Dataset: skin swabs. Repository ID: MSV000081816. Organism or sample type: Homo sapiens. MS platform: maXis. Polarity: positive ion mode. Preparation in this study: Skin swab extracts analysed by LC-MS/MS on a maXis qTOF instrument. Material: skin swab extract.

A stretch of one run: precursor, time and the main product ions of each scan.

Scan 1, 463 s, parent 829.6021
m/z	89.061	101.096	115.075	115.111	116.114	117.092	133.089	144.078	157.120	159.135	173.154	174.159	175.131	177.146	217.184	231.160	231.195	232.195	233.173	234.177	250.203	256.937	289.239	291.217	305.228	307.242	347.283	349.264	365.291	405.322	463.359	479.126	659.521	749.388	791.757	826.534
RelativeIntensity	36	101	31	615	70	77	23	24	38	45	999	75	128	23	24	63	543	130	32	38	27	24	287	25	25	27	169	44	28	80	34	25	28	28	25	25

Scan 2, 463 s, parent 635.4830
m/z	81.069	111.120	145.126	228.171	260.196	261.252	262.271	283.267	301.220	307.260	308.266	316.289	322.095	327.226	329.244	329.310	329.348	329.804	330.246	331.187	347.256	348.256	348.284	350.258	370.271	371.272	373.319	405.337	413.276	459.246	559.417	619.545	620.547	633.312	633.397	633.936
RelativeIntensity	13	16	15	16	15	23	13	15	13	12	11	13	12	17	999	17	13	14	129	11	72	28	18	18	156	55	14	11	17	14	15	13	32	19	15	12

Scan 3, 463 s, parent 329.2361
m/z	109.098	270.097
RelativeIntensity	578	999

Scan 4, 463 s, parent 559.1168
m/z	135.119	144.079	191.007	198.137	207.035	209.030	221.146	223.060	225.061	227.037	228.122	259.167	261.188	281.047	284.036	285.019	299.101	356.063	357.067	372.100	373.101	374.096	374.118	375.095	377.084	388.772	396.284	421.152	428.723	452.284	492.386	500.367	517.119	520.157	557.288	557.386
RelativeIntensity	444	375	366	302	302	302	380	390	595	346	638	341	468	336	546	317	322	317	517	341	999	448	429	385	297	409	361	331	312	336	326	351	395	400	297	497

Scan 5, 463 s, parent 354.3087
m/z	101.043	111.059	111.117	113.075	117.069	129.070	131.086	133.099	136.084	143.087	167.126	206.045	225.205	244.220	267.870	295.283	313.289	314.300	314.797	315.196	331.302	331.362	331.652	332.298	333.296	341.238
RelativeIntensity	98	105	76	105	79	117	66	85	111	68	75	58	152	68	48	77	180	51	21	59	999	84	99	321	111	64

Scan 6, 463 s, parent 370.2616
m/z	99.060	163.902	167.052	167.890	226.218	227.224	239.098	244.235	265.016	266.993	269.974	276.107	285.012	289.085	293.099	295.044	299.056	316.766	329.245	330.249	331.270	339.743	347.268	351.268	355.000	355.067	356.071	356.153	358.024	367.681	368.247	368.285	368.424
RelativeIntensity	60	59	81	58	42	78	108	26	53	165	44	53	111	26	61	60	147	24	538	178	84	29	13	59	26	486	67	22	28	49	45	25	999

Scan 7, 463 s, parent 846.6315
m/z	117.089	173.154	185.949	191.160	229.216	243.231	263.193	282.189	289.245	301.280	316.196	347.282	347.299	357.287	389.170	406.320	434.122	438.238	447.308	467.233	500.343	540.950	544.456	559.505	662.485	668.619	718.130	729.459	743.958	800.407	805.583	808.008	822.382	837.753	843.437	843.576
RelativeIntensity	363	999	256	265	508	243	269	290	393	359	320	286	252	252	231	299	235	248	295	248	282	239	410	282	307	226	222	290	226	226	299	406	320	333	333	435

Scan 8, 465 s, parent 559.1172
m/z	81.028	103.076	105.082	132.110	133.084	158.072	161.125	188.983	217.021	224.062	236.171	237.183	238.860	251.996	254.820	259.140	271.262	277.094	284.051	299.071	303.229	309.277	333.202	356.166	366.233	371.201	374.087	447.116	486.109	486.319	489.280	537.893	556.420	556.845	557.424	557.508
RelativeIntensity	414	515	804	507	585	593	429	695	554	726	414	710	546	507	507	476	624	382	546	453	476	492	781	554	421	523	468	523	702	437	500	593	617	999	695	468

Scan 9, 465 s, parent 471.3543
m/z	99.117	117.090	127.151	133.082	159.103	175.142	188.128	189.132	190.045	191.823	201.167	206.139	230.136	243.154	243.219	249.162	264.958	297.095	300.814	327.220	341.323	353.295	358.370	408.749	411.236	427.351	427.488	432.958	437.261	452.356	453.310	454.355	457.205	469.357
RelativeIntensity	122	122	159	101	107	136	999	224	140	47	65	317	98	115	76	122	92	52	92	213	120	107	73	85	66	51	75	88	87	113	54	209	71	46

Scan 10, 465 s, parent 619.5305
m/z	103.081	117.091	171.077	189.158	193.123	228.904	249.929	265.160	281.235	295.205	302.217	313.299	319.016	327.210	334.956	374.310	379.989	381.323	393.969	413.980	431.159	440.310	471.354	497.397	538.444	539.520	559.116	562.465	575.235	594.190	600.051	600.552	617.332	617.407	617.459	617.528
RelativeIntensity	110	91	128	122	115	104	123	115	110	165	97	142	115	161	104	128	160	100	160	97	150	117	127	133	114	110	133	97	171	91	160	138	582	138	999	94

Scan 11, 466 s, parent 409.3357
m/z	90.975	127.122	131.086	163.143	171.121	175.142	189.169	190.867	191.179	201.161	203.147	203.178	205.161	215.183	219.174	228.119	229.190	231.190	243.206	245.190	250.145	257.239	269.327	271.210	283.249	313.253	321.228	346.235	353.279	391.330	407.329
RelativeIntensity	494	124	247	366	569	336	514	445	999	237	193	578	410	143	702	445	435	331	198	341	257	425	104	381	371	208	405	430	316	277	183

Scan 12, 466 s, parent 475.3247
m/z	122.016	124.080	147.103	175.150	208.933	227.199	231.175	258.196	263.219	308.122	344.129	364.184	407.439	415.297	421.348	423.363	427.365	450.262	460.415	473.298	473.349
RelativeIntensity	500	999	675	708	900	600	483	807	358	666	433	283	391	558	283	450	566	333	208	366	883

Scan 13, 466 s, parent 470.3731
m/z	101.054	109.097	124.112	131.107	145.103	157.121	175.147	177.107	187.153	188.126	189.134	205.147	206.144	208.141	229.248	231.173	265.247	266.261	278.819	283.238	285.273	340.307	351.196	367.282	383.995	408.344	411.131	415.354	420.329	427.167	427.353	451.344	453.132	460.299	467.831	468.332
RelativeIntensity	41	83	96	52	57	46	101	46	41	999	58	53	141	31	62	35	48	35	39	39	49	13	48	40	38	35	46	39	46	53	38	59	37	53	77	60

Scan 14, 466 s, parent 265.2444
m/z	82.943	97.101	107.089	150.138	156.982	192.185	206.206	212.142	223.139	247.248
RelativeIntensity	672	578	624	999	749	843	710	172	453	500

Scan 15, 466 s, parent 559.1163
m/z	101.061	133.090	175.131	183.133	205.136	225.058	226.044	228.105	228.170	229.121	245.236	257.144	259.194	260.039	275.233	282.284	301.724	316.724	367.131	371.101	373.112	374.239	403.086	436.038	457.240	477.273	481.352	483.379	542.243	557.390
RelativeIntensity	629	509	574	537	768	620	481	611	999	527	657	518	925	703	490	629	832	694	592	722	648	731	814	592	574	564	472	685	759	657

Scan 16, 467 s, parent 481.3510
m/z	93.070	101.069	176.155	201.162	215.037	224.916	225.093	251.029	268.814	278.791	282.931	297.189	300.042	314.266	331.203	331.228	333.951	338.309	339.191	353.287	362.004	369.810	381.331	383.317	383.348	398.317	421.099	421.335	441.369	444.394	446.795	461.112	462.118	479.164	479.349	479.810
RelativeIntensity	655	418	999	368	483	434	565	893	426	639	459	475	442	614	164	147	500	434	549	549	508	131	385	270	500	368	401	688	598	442	377	213	213	442	876	450

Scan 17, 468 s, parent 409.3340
m/z	119.090	123.081	147.117	149.134	161.129	163.109	163.143	172.993	175.101	175.149	178.165	179.147	189.163	191.175	196.123	199.144	203.176	205.156	205.196	207.174	217.153	219.180	220.182	229.163	231.182	236.153	257.224	261.912	286.275	299.082	304.820	313.255	339.280	391.332	392.342	407.342
RelativeIntensity	180	190	240	286	250	195	218	202	207	635	281	288	291	405	180	192	630	923	377	316	240	541	230	228	220	210	230	220	210	195	195	999	200	481	223	316

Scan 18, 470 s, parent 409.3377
m/z	95.084	131.066	133.102	149.130	158.072	161.133	163.153	164.149	175.148	176.154	177.160	177.182	185.136	186.134	191.180	203.144	203.173	212.813	217.190	219.178	225.040	230.200	231.173	231.210	236.811	237.103	245.189	256.816	284.973	295.257	313.255	315.238	326.200	327.180	339.261	361.974
RelativeIntensity	236	399	371	270	326	336	250	316	676	347	236	212	330	277	999	295	604	336	385	302	264	212	330	229	222	205	205	246	225	413	364	198	219	222	277	205

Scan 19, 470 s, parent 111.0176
m/z	97.955	100.012
RelativeIntensity	999	767

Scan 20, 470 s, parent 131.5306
m/z	100.016	101.016	108.963	109.019	111.022	112.017
RelativeIntensity	598	114	522	772	999	620

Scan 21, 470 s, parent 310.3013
m/z	121.103	135.116	139.152	151.143	153.163	173.150	198.224	204.896	253.251	259.861	268.309	271.261	272.110	275.270	293.282	310.305
RelativeIntensity	154	180	219	147	215	207	131	96	104	223	115	583	174	86	242	999

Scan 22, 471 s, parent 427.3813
m/z	95.086	95.107	107.085	109.100	119.086	121.098	123.116	133.086	135.116	137.131	149.134	161.132	163.148	165.126	177.161	179.144	180.148	187.146	189.165	191.180	192.179	193.198	203.184	205.192	206.197	207.170	208.172	217.194	219.212	220.212	247.241	273.229	273.262	371.341	409.383	410.385
RelativeIntensity	226	68	156	186	110	87	101	76	123	74	208	139	436	73	154	283	94	93	78	632	130	63	165	330	178	451	77	362	643	147	204	74	78	72	999	374

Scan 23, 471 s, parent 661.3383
m/z	103.073	117.091	147.105	162.103	183.104	189.149	229.125	229.196	229.215	235.032	245.148	251.147	253.168	311.283	317.252	337.222	371.153	377.212	412.799	441.770	461.265	471.315	503.309	507.896	535.100	541.388	541.465	543.335	557.434	570.784	572.403	581.465	582.458	583.477	646.640	659.481
RelativeIntensity	703	591	711	464	781	640	387	668	471	408	464	415	457	359	366	493	464	267	267	373	239	675	338	253	570	999	408	626	493	633	331	935	331	239	408	527

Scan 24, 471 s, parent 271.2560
m/z	101.059	143.084	150.096	160.071	173.137	212.202	231.878	233.219	235.247	254.225	271.259
RelativeIntensity	213	336	162	257	308	77	128	144	167	193	999

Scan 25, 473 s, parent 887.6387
m/z	115.110	116.112	117.089	157.116	173.119	173.153	174.157	175.172	231.194	231.234	232.204	233.173	249.189	249.211	251.180	289.235	307.247	308.269	347.273	348.272	351.298	365.271	405.315	406.310	425.992	444.273	463.362	481.369	518.218	650.280	697.522	750.426	780.503	807.522	857.098	885.546
RelativeIntensity	397	37	113	39	32	999	80	33	715	37	56	79	46	36	33	231	33	47	95	41	34	33	49	34	34	33	72	53	30	36	33	34	32	37	39	46

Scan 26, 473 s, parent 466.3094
m/z	81.027	115.108	117.091	171.952	205.036	225.119	255.160	269.293	280.785	287.147	287.270	311.133	337.218	337.809	355.080	367.813	373.284	375.230	405.304	413.808	414.806	426.114	428.212	443.290	444.316	447.295	448.285	455.819
RelativeIntensity	718	999	660	718	863	747	776	495	689	950	669	873	650	747	950	689	747	727	630	504	495	767	621	757	931	689	524	950

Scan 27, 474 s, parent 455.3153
m/z	81.030	99.080	101.096	115.112	117.092	118.096	173.153	174.193	175.132	181.155	185.139	214.153	228.135	231.196	232.200	233.176	234.152	234.178	235.180	267.880	274.107	289.238	311.222	313.191	347.240	347.279	350.272	369.266	371.266	387.284	397.764	412.976	418.764	429.282	445.315	447.289
RelativeIntensity	367	98	209	999	241	111	684	94	294	104	211	218	115	211	131	123	141	292	101	116	105	94	171	91	105	176	90	91	139	87	95	153	92	180	213	92

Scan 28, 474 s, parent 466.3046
m/z	115.119	117.134	173.133	173.158	226.220	241.138	249.074	255.169	266.123	267.253	270.248	276.049	287.266	292.849	305.250	327.207	340.024	373.298	387.282	387.806	423.293	428.102	447.289	447.352	451.418	455.506	463.311	464.325
RelativeIntensity	999	360	295	459	368	165	322	303	222	226	391	356	394	218	272	237	234	245	214	191	218	214	310	325	387	161	375	429

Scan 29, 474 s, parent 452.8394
m/z	83.084	102.130	115.112	117.087	118.975	173.152	174.163	177.113	199.143	206.148	215.134	226.095	228.123	231.196	232.200	246.157	286.096	287.927	291.218	319.227	323.244	327.276	347.275	369.262	381.321	384.326	387.152	388.277	405.308	407.320	409.818	433.318	437.175	450.338	451.026	451.319
RelativeIntensity	258	341	707	447	109	999	295	230	276	360	180	230	316	633	220	220	267	344	273	186	124	158	304	217	195	109	348	161	214	239	211	192	143	242	344	186

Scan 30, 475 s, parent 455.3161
m/z	81.027	84.051	115.112	117.089	159.145	173.152	174.155	205.117	215.124	231.197	249.202	286.975	289.206	290.240	307.247	313.822	324.244	330.245	353.303	369.256	371.229	372.211	424.328	429.277	445.322	447.289
RelativeIntensity	464	585	897	604	452	928	916	363	331	999	274	413	553	445	331	312	502	585	394	331	592	324	223	471	331	413

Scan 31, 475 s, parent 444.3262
m/z	113.076	115.113	116.111	117.091	117.119	118.093	133.086	135.103	159.119	173.147	175.134	176.128	181.124	228.109	231.195	233.171	234.177	267.129	271.257	287.908	295.953	301.941	311.233	349.259	364.188	388.004	407.299	424.210	424.360	425.031	425.312	425.783	426.344	442.328	442.367
RelativeIntensity	204	981	203	999	110	96	155	89	167	158	976	75	82	64	82	311	78	137	105	117	85	80	126	286	75	68	82	62	101	190	126	94	108	155	62

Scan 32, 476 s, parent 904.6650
m/z	115.086	115.112	117.091	133.087	149.060	160.142	173.153	175.140	175.163	210.147	231.195	233.173	302.281	309.279	348.079	366.943	367.189	405.313	428.933	433.308	465.349	543.975	640.856	666.225	672.932	741.045	741.379	808.177	823.561	823.611	838.447	844.097	857.050	887.660	887.735	902.683
RelativeIntensity	194	715	128	212	116	130	999	158	158	124	102	112	186	100	112	140	108	150	150	102	108	128	148	130	174	106	132	124	212	192	150	100	124	140	138	112

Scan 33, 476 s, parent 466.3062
m/z	115.108	160.085	165.150	173.154	231.198	252.223	270.243	271.186	283.146	289.291	298.037	300.010	354.762	361.223	369.261	371.223	421.273	423.659	428.424	444.327	445.322	446.358	452.365	463.361
RelativeIntensity	425	379	425	999	528	454	373	419	442	586	436	247	201	465	362	195	459	189	281	373	356	230	350	230

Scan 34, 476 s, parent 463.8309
m/z	81.034	95.087	115.113	127.108	173.148	181.082	184.890	185.134	214.167	233.167	239.231	244.204	322.123	326.167	358.188	385.888	397.826	420.874	428.700	429.284	438.127	438.173	447.345	461.267	461.342
RelativeIntensity	619	809	999	702	685	462	528	867	743	553	611	793	652	842	677	429	685	471	438	462	702	512	388	462	809

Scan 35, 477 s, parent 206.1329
m/z	188.136
RelativeIntensity	999

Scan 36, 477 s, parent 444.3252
m/z	117.089	155.105	161.126	173.154	173.177	175.133	189.154	191.156	206.135	219.184	232.893	233.154	267.117	287.234	291.748	310.309	323.136	335.034	350.820	367.264	409.359	419.218	424.458
RelativeIntensity	509	318	372	799	191	999	336	73	300	263	318	109	404	409	54	350	359	313	318	272	259	259	318

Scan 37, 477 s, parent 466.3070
m/z	87.045	98.980	115.109	121.098	139.151	199.027	206.940	227.016	228.110	230.903	231.202	278.817	313.274	329.965	346.254	367.818	445.370	463.257	464.401
RelativeIntensity	512	479	991	772	845	577	154	731	626	707	585	203	853	698	999	845	422	406	601

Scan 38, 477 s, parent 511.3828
m/z	91.050	117.091	121.066	131.043	134.068	149.101	177.123	178.134	193.117	193.154	223.975	228.125	232.981	260.917	261.031	261.222	261.937	262.226	309.205	319.262	319.287	320.268	377.297	383.775	385.262	393.272	421.331	430.216	463.356	472.213	495.396	508.578	509.432	509.574
RelativeIntensity	148	201	99	89	114	155	107	99	116	36	73	131	147	37	119	999	99	164	95	319	179	250	97	60	90	72	104	107	43	107	138	498	48	385

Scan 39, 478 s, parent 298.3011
m/z	194.973	199.986	203.890	214.960	244.193	257.244	258.910	263.235	275.259	296.235	296.304
RelativeIntensity	573	666	657	537	777	851	342	749	453	805	999

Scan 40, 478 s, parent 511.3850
m/z	121.064	124.999	135.080	149.069	175.136	177.126	193.121	193.878	205.139	215.142	217.154	228.169	233.194	240.220	251.167	261.220	262.220	283.177	301.245	319.258	340.799	342.159	345.189	383.120	388.235	434.719	436.346	462.340	469.719	473.339	475.277	508.323	508.575	509.518	509.582	511.390
RelativeIntensity	64	80	105	107	114	167	190	86	79	66	30	141	87	62	102	999	54	26	57	360	120	91	79	104	161	106	64	50	102	19	70	27	379	67	270	347
